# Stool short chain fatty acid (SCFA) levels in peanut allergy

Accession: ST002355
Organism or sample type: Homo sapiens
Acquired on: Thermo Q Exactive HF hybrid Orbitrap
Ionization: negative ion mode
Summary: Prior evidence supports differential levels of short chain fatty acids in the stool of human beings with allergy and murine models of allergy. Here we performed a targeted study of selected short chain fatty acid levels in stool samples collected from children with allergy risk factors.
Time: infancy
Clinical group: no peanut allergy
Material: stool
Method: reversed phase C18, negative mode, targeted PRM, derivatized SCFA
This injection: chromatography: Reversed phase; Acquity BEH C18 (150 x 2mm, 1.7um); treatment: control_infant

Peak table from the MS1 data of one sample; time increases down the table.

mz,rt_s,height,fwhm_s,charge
341.966,253,1.4e4,7,-
153.030,253,8.8e3,12,-
363.870,253,1.3e4,30,-
305.918,253,1.3e4,39,-
247.963,253,1.0e4,7,-
174.997,253,7.5e3,4,-
240.871,253,6.7e3,2,-
223.902,253,1.8e4,6,-
353.857,253,1.7e4,7,-
267.848,253,1.2e4,21,-
247.851,253,1.1e4,30,-
226.900,253,9.5e3,3,-
325.868,253,8.5e3,4,-
184.023,253,6.6e3,2,-
335.836,254,1.3e4,17,-
226.070,254,9.9e3,33,-
283.954,254,8.4e3,11,-
369.844,254,7.3e3,22,-
359.154,254,7.1e3,8,-
322.066,254,6.8e3,3,-
216.919,254,1.4e4,21,-
321.904,254,1.3e4,9,-
383.852,254,9.2e3,4,-
343.894,254,8.3e3,7,-
359.862,254,7.1e3,3,-
170.833,254,6.1e3,6,-
240.903,254,9.4e3,18,-
212.979,254,9.2e3,7,-
210.983,254,7.3e3,2,-
194.946,255,9.9e3,33,-
291.989,255,9.7e3,14,-
354.836,255,9.5e3,3,-
186.888,255,8.9e3,9,-
267.953,255,8.8e3,7,-
186.077,255,7.8e3,5,-
216.013,255,1.2e4,3,-
187.051,255,6.7e3,5,-
255.951,255,6.6e3,10,-
158.045,255,6.3e3,2,-
207.878,255,1.4e4,9,-
328.038,255,5.8e3,2,-
282.954,256,1.8e4,56,-
234.934,256,1.1e4,45,-
209.066,256,9.8e3,5,-
185.006,256,8.5e3,6,-
189.889,256,8.0e3,43,-
267.047,256,7.4e3,6,-
164.046,256,7.3e3,3,-
333.938,256,7.2e3,1,-
222.911,256,9.5e3,6,-
303.932,256,7.2e3,2,-
239.887,256,6.3e3,2,-
284.089,256,1.1e4,4,-
417.925,256,7.3e3,12,-
353.857,257,1.3e4,2,-
203.844,257,9.6e3,18,-
200.129,257,9.1e3,5,-
263.890,257,8.7e3,23,-
184.097,257,7.5e3,6,-
296.864,257,6.4e3,2,-
160.841,257,6.3e3,3,-
172.936,257,9.6e3,9,-
173.118,257,7.0e3,5,-
167.836,257,2.2e4,54,-
226.901,257,1.0e4,11,-
182.896,257,9.0e3,38,-
369.922,258,7.2e3,3,-
392.870,258,6.1e3,1,-
200.890,258,5.8e3,3,-
210.962,258,8.7e3,38,-
320.887,258,7.3e3,10,-
210.983,258,6.7e3,2,-
300.919,258,6.2e3,2,-
235.862,258,2.3e4,6,-
353.857,258,1.2e4,2,-
191.930,258,1.0e4,9,-
482.812,258,7.9e3,5,-
354.896,258,7.6e3,12,-
166.943,258,6.1e3,3,-
303.932,258,5.3e3,3,-
187.014,259,1.3e4,44,-
237.898,259,1.2e4,25,-
259.014,259,1.1e4,36,-
320.871,259,7.3e3,10,-
303.950,259,8.1e3,3,-
209.929,259,7.7e3,5,-
179.902,259,8.5e3,6,-
277.937,259,8.2e3,7,-
336.891,259,8.0e3,2,-
325.867,259,7.9e3,23,-
342.844,259,7.9e3,5,-
464.879,259,7.6e3,4,-
180.930,259,8.5e3,3,-
255.919,259,7.8e3,2,-
383.852,259,7.7e3,2,-
240.871,259,7.7e3,7,-
247.885,259,7.2e3,4,-
163.897,259,7.0e3,2,-
231.871,259,6.7e3,2,-
159.981,259,6.0e3,1,-
